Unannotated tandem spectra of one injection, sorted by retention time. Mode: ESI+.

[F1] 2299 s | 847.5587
peak_mz = [97.0647,120.9645,169.8728,184.0730,185.0774,205.1572,207.9210,219.1737,267.7360,280.9715,297.7509,298.9891,313.2735,352.1384,396.7035,411.2852,423.1599,463.8844,638.6091,664.4913,679.4958,772.1027];
int = [9,7,6,100,9,17,6,97,9,7,6,7,11,6,8,7,7,6,6,15,7,7];

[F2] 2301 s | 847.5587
peak_mz = [184.0807,219.1467,298.9891,459.3017,460.2516,508.2768,509.2826,510.4845,511.3542,517.2147,552.4102,662.6343,703.5642,749.6168,770.5582,788.3744,789.1418,798.4656,811.6931,812.6333,829.5500,830.6143];
int = [14,17,23,14,17,18,23,20,29,13,68,15,18,36,100,29,12,17,11,18,33,8];

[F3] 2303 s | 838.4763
peak_mz = [102.9336,157.9473,184.0728,203.2590,207.9986,211.9954,258.7647,295.2119,400.7654,563.7737,564.7609,605.6143,655.6270,692.0582,703.3892,838.4771];
int = [6,6,100,8,23,6,7,6,6,5,6,6,8,6,6,98];

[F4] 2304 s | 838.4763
peak_mz = [235.0633,398.2034,470.3416,500.2307,601.4760,602.3152,604.5552,618.2172,620.3087,631.6389,639.9193,653.5887,655.5911,753.5044,764.4590,778.9669,779.8085,781.5204,782.4912,788.0153,806.6445,820.2892];
int = [5,6,5,5,5,43,5,22,100,6,5,24,13,5,11,28,40,10,51,5,18,42];

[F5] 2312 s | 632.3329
peak_mz = [285.0415,321.3433,348.2956,384.3956,403.4749,509.2076,527.4854,530.5585,536.4259,545.5121,547.3715,556.0578,571.2673,574.4854,586.7348,594.1057,600.3946,602.2632,604.7579,614.0993,614.9020,618.7880];
int = [20,29,27,28,17,24,52,27,29,30,46,55,48,28,32,19,36,45,25,100,93,32];

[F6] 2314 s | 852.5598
peak_mz = [146.9815,161.8059,184.0730,219.1739,239.2587,328.0861,384.1520,416.1769,430.1728,465.2953,499.0216,533.3096,574.3241,592.2230,602.3231,634.3468,667.4665,754.5734,792.4922,795.4416,796.4577,798.4577];
int = [6,3,100,5,3,4,7,7,3,3,3,3,3,3,5,24,10,4,16,9,9,4];

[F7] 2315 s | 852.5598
peak_mz = [286.9720,416.2176,574.5961,587.8210,602.4139,634.3878,667.6030,738.5149,740.4249,754.5972,764.4945,765.5197,767.8407,781.3568,792.5946,793.6062,794.6497,795.6074,796.4872,797.6293,818.3838,834.5609];
int = [23,18,15,11,20,91,9,13,14,19,64,29,13,9,100,77,32,36,73,13,11,53];

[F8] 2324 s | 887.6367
peak_mz = [184.0442,286.9482,288.1825,321.7127,455.3024,702.9692,705.0331,787.8760,794.4126,799.1439,800.4937,801.5475,802.8356,824.2083,827.0493,828.4474,831.5237,837.6542,851.4532,856.7003,869.6355,879.0168];
int = [22,41,28,15,100,19,15,18,17,21,18,28,33,25,17,20,23,14,17,16,99,42];

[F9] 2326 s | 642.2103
peak_mz = [356.9398,361.3657,362.3321,371.0201,475.4810,522.6151,537.3164,549.4455,563.0945,570.0610,577.2089,582.6102,586.2725,594.8455,599.2881,604.0806,605.8452,611.9738,619.7310,622.2962,623.5948,624.4960];
int = [22,68,39,30,38,24,25,53,42,30,28,70,23,44,40,31,21,35,71,25,100,38];

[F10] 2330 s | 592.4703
peak_mz = [184.0368,349.2221,354.2226,391.4784,433.0790,504.4727,507.2555,515.4392,531.4687,532.4248,533.4771,534.3232,546.2147,547.8301,550.4561,562.7158,573.7360,574.4760,575.4256,583.3898,584.0768,592.4757];
int = [9,6,6,6,6,5,6,8,28,28,32,12,7,9,8,6,12,66,58,11,17,100];

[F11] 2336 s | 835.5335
peak_mz = [108.9918,172.1439,184.0729,185.0764,252.7556,259.7737,283.0378,335.2170,384.7768,442.8151,519.3916,565.7988,594.8100,718.8755,747.5043,748.4920];
int = [7,6,100,10,5,6,6,5,5,6,5,6,6,5,7,58];

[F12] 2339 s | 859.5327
peak_mz = [101.8493,108.0725,110.9338,112.0582,169.0228,184.0728,184.0984,185.0764,189.8734,257.2116,283.0183,284.0207,285.0225,292.9612,313.2730,519.9634,608.1371,751.1024];
int = [3,3,3,3,3,100,3,8,3,3,15,7,10,3,4,3,3,4];

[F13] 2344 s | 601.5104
peak_mz = [171.1610,213.1563,216.2022,247.2281,269.1487,270.3023,287.2344,288.2805,313.3066,314.2104,315.2517,339.2781,344.2838,345.2556,527.3403,539.5522,545.6334,551.9449,555.4411,558.3074,583.3547,586.2031];
int = [3,3,2,3,5,7,4,4,51,100,56,3,6,4,4,3,3,3,3,4,12,3];

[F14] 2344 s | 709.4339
peak_mz = [133.0847,134.9264,146.9816,169.1165,182.2100,184.0730,185.0771,213.8488,221.0610,258.0919,263.8243,268.2398,273.3022,358.7377,360.1511,526.4594,650.4543,709.4279];
int = [5,5,7,5,5,100,15,5,5,5,4,4,6,5,5,25,7,7];

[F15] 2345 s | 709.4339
peak_mz = [294.3330,353.2250,467.2726,482.2316,483.3622,497.4476,501.7010,520.3299,521.4387,563.8917,585.6346,589.6168,608.1583,633.2727,650.5001,652.5754,653.5004,666.3069,690.8228,691.6066,692.8182,707.1761];
int = [9,8,10,23,8,17,26,26,12,20,14,14,13,10,100,8,15,11,31,34,11,13];

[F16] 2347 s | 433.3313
peak_mz = [85.0702,99.0877,127.1259,141.0941,148.9362,275.0093,289.0838,293.1410,307.1691,318.9377,320.8617,322.9288,323.8543];
int = [16,9,44,54,10,100,92,15,19,2,19,11,2];

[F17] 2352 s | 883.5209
peak_mz = [184.0730,203.0517,265.0083,283.0185,284.0220,285.0229,313.2734,314.2767,315.2796,600.5050,601.5084,621.4848,622.4856,623.4909,641.5001];
int = [5,2,3,100,32,20,5,7,3,3,9,3,4,13,3];

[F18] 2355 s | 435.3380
peak_mz = [98.9842,149.0232,150.0262,208.9526,210.9499,212.9464,225.1491,320.9191,322.9160,324.9133];
int = [100,3,3,12,35,12,2,3,5,3];

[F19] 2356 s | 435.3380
peak_mz = [99.0677,127.1210,128.1308,141.0737,142.0790,208.9337,210.9169,212.9534,275.1485,276.1615,277.1185,289.0679,290.1459,291.1643,309.2423,320.9335,322.0002,322.9118,323.9898,324.9733,417.3192,418.4064];
int = [3,9,7,9,10,4,11,3,8,20,13,5,15,20,4,36,4,100,6,30,11,4];

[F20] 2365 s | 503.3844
peak_mz = [247.0831,251.1601,255.0709,281.0377,303.1049,347.1533,360.1527,369.1587,377.1493,385.1561,399.2579,405.3755,421.2495,429.2055,441.3466,443.3114,445.1606,447.3704,462.9480,476.2195,485.4793,486.3713];
int = [10,6,5,10,5,5,9,4,21,4,5,9,7,9,5,17,16,7,6,8,78,100];

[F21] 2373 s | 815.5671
peak_mz = [125.0003,184.0729,185.0763,415.2811,423.2711,815.5627];
int = [2,57,4,12,24,100];

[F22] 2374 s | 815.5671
peak_mz = [313.1684,415.3772,423.2305,424.0792,475.2058,543.3755,560.7097,585.3392,597.6278,623.5413,643.7190,717.4396,730.3912,737.3092,753.7338,756.7467,773.4651,797.5201];
int = [3,44,100,2,4,2,2,2,5,3,4,3,3,5,2,4,2,8];

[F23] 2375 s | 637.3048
peak_mz = [184.0729,185.0767,337.0231,393.0856,469.1166,525.1790,581.2415,637.3037];
int = [19,4,7,18,6,45,100,17];

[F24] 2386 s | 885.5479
peak_mz = [132.0397,184.0728,185.0759,283.0181,284.0229,285.0230,287.2372,313.2492,313.2754,314.2758,339.2884,344.1388,368.3099,369.2765,371.2377,401.9894,438.8010,569.4966,625.5183,655.5646,739.8395,859.7106];
int = [3,100,10,17,9,14,4,5,5,4,6,3,3,12,3,3,3,4,37,3,4,3];

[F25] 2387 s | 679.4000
peak_mz = [92.1268,133.0852,184.0730,185.0758,229.1009,239.0840,247.2062,291.2440,309.2781,415.1786,452.6608,460.3276,494.1635,498.0531,530.0902,537.1318,556.3233,621.3452,636.5566,650.4628];
int = [3,6,58,7,4,6,4,4,8,12,4,3,4,3,3,9,4,100,3,3];

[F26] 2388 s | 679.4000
peak_mz = [245.2479,282.3420,309.3496,353.3379,367.2605,395.4853,411.3722,423.2834,439.4437,459.1193,491.5793,498.4357,505.5256,506.4533,535.4535,621.1921,622.1406,635.5327,651.5071,652.3755,661.3318,662.4958];
int = [24,16,87,49,25,41,20,15,17,23,15,17,24,32,20,22,27,19,13,14,100,44];

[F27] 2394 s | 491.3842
peak_mz = [107.0444,180.1241,211.1586,330.3295,333.2131,344.1619,353.2749,357.2182,372.2702,377.4246,384.0870,413.3342,420.4507,430.5035,434.4347,446.3980,448.3987,456.4569,459.5140,463.2392,473.4774,474.1703];
int = [13,14,11,9,12,15,16,24,11,11,9,13,23,18,18,62,11,9,24,20,100,32];

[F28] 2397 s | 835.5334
peak_mz = [93.0782,108.8469,113.0669,118.0038,152.8045,160.0025,184.0732,185.0761,219.0149,248.9497,276.7133,298.2519,364.2823,455.0450,490.7076,516.8781,625.4744,661.7466,748.4880];
int = [5,6,7,6,7,6,100,12,7,6,7,6,7,7,5,6,8,6,16];

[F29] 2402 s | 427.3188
peak_mz = [111.1243,129.0999,269.1867,287.1400,315.2915,371.3264,409.3891,410.4199];
int = [3,13,100,22,2,4,8,2];

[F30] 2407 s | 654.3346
peak_mz = [184.1254,188.8100,362.1782,369.0533,397.1004,398.0554,415.4272,424.3860,447.3765,465.5645,512.3792,522.6227,578.3340,581.4073,597.6725,598.4002,607.4946,631.0958,636.1554,637.5419,641.5847,649.0126];
int = [7,11,10,9,16,19,22,10,30,16,8,15,9,7,35,100,18,22,35,33,11,11];

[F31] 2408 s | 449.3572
peak_mz = [83.0402,86.0966,100.1139,141.0611,142.0595,143.1374,149.0458,168.0731,243.0779,289.1953,290.1527,291.0997,307.2246,308.1948,309.1593,329.3745,365.2379,393.1732,431.3789,432.2318,433.0110,440.2991];
int = [7,6,7,30,43,8,10,7,6,24,43,39,36,99,100,10,6,74,28,11,6,7];

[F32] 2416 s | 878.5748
peak_mz = [156.9007,184.0730,286.9899,305.0037,310.8899,322.3091,329.9109,409.9545,411.2404,446.5434,625.7131,658.2470,701.7595,857.2370];
int = [6,100,65,5,5,5,5,5,5,6,6,5,6,6];

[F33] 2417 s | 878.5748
peak_mz = [280.3509,286.9552,320.2106,321.3154,387.9989,517.0490,542.1831,549.0850,566.1027,574.5293,587.3641,623.0729,653.1155,660.5488,671.1366,688.4860,691.1774,708.5586,791.5544,818.4235,819.6797,860.6459];
int = [12,42,7,5,5,9,6,7,8,15,10,17,14,17,6,5,7,5,13,25,100,46];

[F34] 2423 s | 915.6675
peak_mz = [287.0792,468.2981,469.3099,470.9417,585.5745,642.2172,647.6395,655.5917,656.6246,665.6946,666.5308,673.5315,713.6278,733.1527,782.6555,811.5182,813.7147,831.0239,834.9747,855.3452,879.9910,897.3744];
int = [8,12,100,12,16,10,11,35,10,13,8,16,11,10,16,12,9,10,8,31,12,62];

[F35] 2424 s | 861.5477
peak_mz = [265.9979,280.3463,483.0659,505.4117,529.1035,585.4126,601.6989,617.6321,625.7631,651.5992,691.5244,700.4061,759.0447,763.9432,776.5753,785.7185,801.5962,802.6594,825.0040,826.3175,833.3748,843.6462];
int = [18,18,30,73,39,54,18,28,38,39,52,45,22,37,40,42,20,100,30,37,29,60];

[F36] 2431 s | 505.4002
peak_mz = [175.1487,200.0923,221.1412,235.0587,277.2675,299.2970,309.2148,321.1375,359.2203,379.2942,382.1038,431.3553,441.5267,445.2879,447.2894,455.1892,487.4099,488.4002,490.1184,494.0845,496.8945,505.4023];
int = [21,6,21,6,16,9,8,8,19,12,7,9,12,9,6,26,34,78,37,56,20,100];

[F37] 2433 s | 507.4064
peak_mz = [194.0135,247.2715,249.2710,253.0440,313.1451,349.1797,405.3194,409.3185,433.2957,435.4171,447.2711,449.4141,450.1096,451.4255,463.4479,477.3755,489.4656,490.3076,492.7383,495.2090,498.5829,500.2006];
int = [7,9,6,11,8,6,7,9,10,8,17,6,10,36,10,7,100,14,7,6,13,8];

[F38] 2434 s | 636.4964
peak_mz = [183.9958,353.3896,525.1797,581.2545,582.2498,583.9609,618.6296,619.5361];
int = [26,4,6,100,2,3,3,2];

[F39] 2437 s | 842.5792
peak_mz = [184.0747,341.3860,391.4449,415.2695,437.3200,449.4019,450.2650,480.9506,493.1245,524.5219,558.4483,578.4982,622.4731,632.5240,673.9297,761.4148,783.5593,798.5187,799.4791,824.6462,825.5709,839.8103];
int = [19,9,10,44,9,37,37,8,10,10,9,8,16,9,10,16,24,8,9,100,9,9];

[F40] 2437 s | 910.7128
peak_mz = [114.0736,184.0728,220.2575,243.8828,265.0078,283.0186,284.0215,285.0229,286.0266,339.2962,340.2921,341.2953,354.4043,479.9501,573.2284,586.8390,603.4530,627.5201,628.5312,648.5026,650.5101,686.1502];
int = [3,28,3,3,4,100,35,54,5,3,6,3,3,3,3,3,3,5,8,6,13,3];

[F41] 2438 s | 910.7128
peak_mz = [282.9700,284.0329,284.9500,431.0457,626.5114,627.4294,628.6046,647.4910,648.5583,649.6084,650.6248,651.6239,667.5603,668.5424,791.5836,850.7603,852.6843,874.5967,875.7743,892.7700,893.7112];
int = [15,8,11,2,7,5,12,9,58,45,100,5,3,3,4,3,3,3,2,8,6];

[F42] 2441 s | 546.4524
peak_mz = [221.0691,227.9695,264.2224,272.1875,291.0986,306.2625,331.8594,340.2245,345.0468,346.1178,405.1220,410.4507,422.0425,446.3751,457.3082,474.2342,488.3400,502.3186,504.0804,515.9957,528.4808,529.4017];
int = [14,15,16,14,16,15,26,18,25,14,12,29,20,36,13,18,36,20,15,40,78,100];

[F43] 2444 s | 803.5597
peak_mz = [184.0548,203.1210,219.1271,220.1028,221.1138,561.2466,562.3070,618.3933,662.5714,673.2957,674.1401,729.6666,730.4924,784.1908,785.5581,786.5029,787.1976];
int = [3,3,96,83,16,3,3,7,2,5,6,7,14,3,29,100,2];

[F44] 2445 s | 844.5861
peak_mz = [183.9598,450.2350,452.5516,508.4278,510.2381,570.5519,626.3157,638.4472,645.7802,650.5580,659.6990,671.4724,672.5912,724.3549,732.5707,743.4156,756.2821,785.4309,788.5718,808.5668,826.6384,827.5533];
int = [15,4,4,4,5,3,9,5,8,6,100,5,21,4,12,4,4,8,52,4,31,10];

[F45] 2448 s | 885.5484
peak_mz = [100.9638,110.8699,147.1624,157.1029,184.0732,185.0783,191.8827,248.8906,269.2216,278.1348,283.0192,284.0218,285.0231,330.9357,339.2909,339.3231,343.2622,529.0375,603.5206,625.5161,641.0253,677.5632];
int = [6,6,7,6,35,7,7,6,8,6,100,28,20,7,16,6,14,6,12,39,6,8];

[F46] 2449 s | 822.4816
peak_mz = [105.1414,106.0368,120.9658,135.8319,138.8177,181.8979,184.0730,187.1983,219.1725,261.0441,364.2894,386.1437,408.3371,435.9114,479.2990,541.2783,604.3239,822.4800];
int = [4,4,9,5,5,5,100,5,14,5,6,12,6,6,5,5,6,19];

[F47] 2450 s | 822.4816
peak_mz = [261.8760,300.3705,343.1848,386.3746,459.4571,460.2937,466.3150,475.2695,484.3737,518.4827,547.5334,565.3688,604.4530,605.2180,622.2927,639.5372,699.5145,710.2711,724.7395,763.6200,804.5082,805.2704];
int = [20,53,21,100,9,49,27,11,58,78,20,17,18,50,10,74,6,21,44,75,13,26];

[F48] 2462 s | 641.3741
peak_mz = [195.0368,281.1211,283.2711,339.3391,381.3228,383.0816,445.3495,449.1977,453.2167,469.3542,511.0642,531.7950,567.4238,571.1111,581.4737,582.1187,583.2411,597.4185,606.2830,623.4664,624.4705,632.4626];
int = [100,9,10,14,12,7,7,7,14,10,8,10,16,7,18,11,16,10,10,62,14,7];

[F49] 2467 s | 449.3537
peak_mz = [99.1109,142.1542,168.1043,219.1756,289.2647,290.2001,291.2505,307.2500,308.1852,309.2661,393.2874,403.4753,405.2553,420.9684,431.4338,433.2840];
int = [12,64,7,4,7,100,59,13,96,89,48,3,17,8,4,6];

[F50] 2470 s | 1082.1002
peak_mz = [421.1432,547.8134,573.0619,602.5971,713.2367,805.3766,864.6287,906.7343,926.5188,952.3785,966.6061,993.2676,1039.3745,1052.7855,1065.0688,1073.2904];
int = [53,31,21,100,53,38,24,47,27,24,16,83,18,14,44,64];

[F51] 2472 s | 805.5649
peak_mz = [241.1448,370.1324,588.3658];
int = [8,56,100];

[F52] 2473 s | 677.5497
peak_mz = [184.0243,185.0059,186.1107,410.1505,432.1029,459.2466,659.7142,660.5063,661.4929];
int = [100,36,15,2,2,6,19,2,3];

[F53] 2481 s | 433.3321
peak_mz = [85.0402,141.1792,149.0042,192.0530,205.1072,208.9053,210.9970,275.1846,281.2668,289.1628,293.1056,307.2850,315.3411,319.0387,320.8809,322.9022,323.9908,358.2195,372.2739,377.1587,415.2027,416.1462];
int = [4,24,11,3,3,13,9,35,3,26,9,4,3,8,100,70,11,3,5,2,11,10];

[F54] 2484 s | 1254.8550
peak_mz = [542.9333,635.3851,756.7482,812.3348,824.5148,837.2817,856.9186,986.3129,1020.6406,1089.7872,1147.3147,1150.9591,1169.3947,1180.6836,1194.9623,1209.5725,1218.3021,1237.1112,1237.9543,1241.0791,1248.7181];
int = [21,34,63,12,33,12,28,11,29,72,46,41,100,34,30,20,27,33,18,11,26];

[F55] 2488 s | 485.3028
peak_mz = [181.1129,184.1814,228.1620,247.1713,253.2704,255.0443,295.2147,295.8394,307.1913,313.1953,355.3687,375.0987,424.9306,441.1878,442.1801,443.4252,455.2656,466.7917,467.5270,468.3491,469.2743];
int = [16,15,19,8,13,37,7,12,14,26,14,9,75,5,7,50,6,100,65,28,12];

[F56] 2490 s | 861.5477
peak_mz = [220.9615,461.4411,505.3212,519.3893,523.1759,531.2937,561.6906,579.2792,593.3851,596.7247,644.2710,687.6156,767.3478,774.6001,776.5269,779.4658,803.8853,817.5710,825.4136,828.8361,836.2067,843.9005];
int = [18,15,71,22,21,45,57,19,24,21,28,35,26,42,100,19,20,48,34,23,17,15];

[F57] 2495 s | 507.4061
peak_mz = [219.0675,225.0625,251.1565,253.0842,254.0615,259.1740,377.2695,409.2119,425.9801,446.6891,447.3658,449.3212,450.0602,451.2950,461.4941,463.4021,471.4116,477.3107,489.3075,490.3828,498.7834,499.4290];
int = [8,26,6,12,6,8,15,11,9,17,22,16,8,8,17,9,20,16,100,27,27,7];

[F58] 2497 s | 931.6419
peak_mz = [101.8549,128.1300,162.8534,164.0440,181.9908,184.0739,255.1895,286.9898,287.9935,288.9943,309.2880,435.2791,671.4431];
int = [4,4,4,4,4,13,4,100,27,11,6,4,31];

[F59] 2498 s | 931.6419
peak_mz = [286.9442,288.0408,288.9969,309.2859,391.1565,625.3674,655.5302,658.3676,671.5277,672.7123,689.1333,788.3723,794.6722,811.5507,844.7111,846.5574,871.5320,872.5334,901.3529,912.9733,913.7452,914.6246];
int = [48,11,18,6,13,7,7,10,100,7,13,7,8,15,12,8,9,7,9,20,15,6];

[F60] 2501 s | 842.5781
peak_mz = [183.9748,262.2735,488.5061,500.5485,502.4685,518.3893,604.2588,622.4907,648.4689,662.5248,680.6069,697.6837,698.6901,755.5813,757.0411,782.5372,783.4142,798.6573,807.7108,824.7548,833.2032,833.8955];
int = [19,63,8,100,12,64,12,42,25,13,83,21,11,15,13,18,13,36,9,27,19,27];

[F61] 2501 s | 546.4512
peak_mz = [246.1120,284.1149,345.0807,346.2575,398.1075,410.3504,415.8178,417.4409,427.4616,438.0291,447.3508,449.6736,471.2254,486.3680,500.3327,504.2853,510.3886,511.4348,521.3260,528.2743,529.3655,530.2811];
int = [2,3,14,24,3,5,2,2,2,2,56,3,4,2,2,2,3,3,3,16,100,4];

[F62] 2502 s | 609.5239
peak_mz = [130.9930,141.1447,155.1843,169.1054,171.1020,181.1334,183.1671,201.2310,211.0836,215.1182,225.2447,231.0712,239.2005,263.2975,281.2449,293.3309,309.2934,331.3333,349.3595,367.2523,369.3604,521.3238];
int = [8,7,18,7,11,6,18,8,13,7,78,8,9,12,100,9,11,25,13,15,41,6];

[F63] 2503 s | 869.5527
peak_mz = [287.0072,293.2405,513.1800,537.4323,603.4641,609.6455,616.8024,662.9598,684.6919,686.7565,700.0348,744.3539,754.5328,767.6084,806.6018,809.4231,827.6897,833.1776,851.4396,852.3110,853.1497,867.8580];
int = [36,8,17,8,6,100,10,6,8,8,6,8,12,9,7,23,6,25,35,11,14,6];

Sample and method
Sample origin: Homo sapiens
Instrument: LTQ Orbitrap Velos
Time: 7 h
Extract: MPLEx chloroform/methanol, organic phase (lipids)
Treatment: mock infection
Method: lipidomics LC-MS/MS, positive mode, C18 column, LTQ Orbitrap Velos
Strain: Calu-3
Material: cultured lung cells, lipid extract
Title: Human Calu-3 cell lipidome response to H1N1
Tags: omics, lipidomics, H7N9
MassIVE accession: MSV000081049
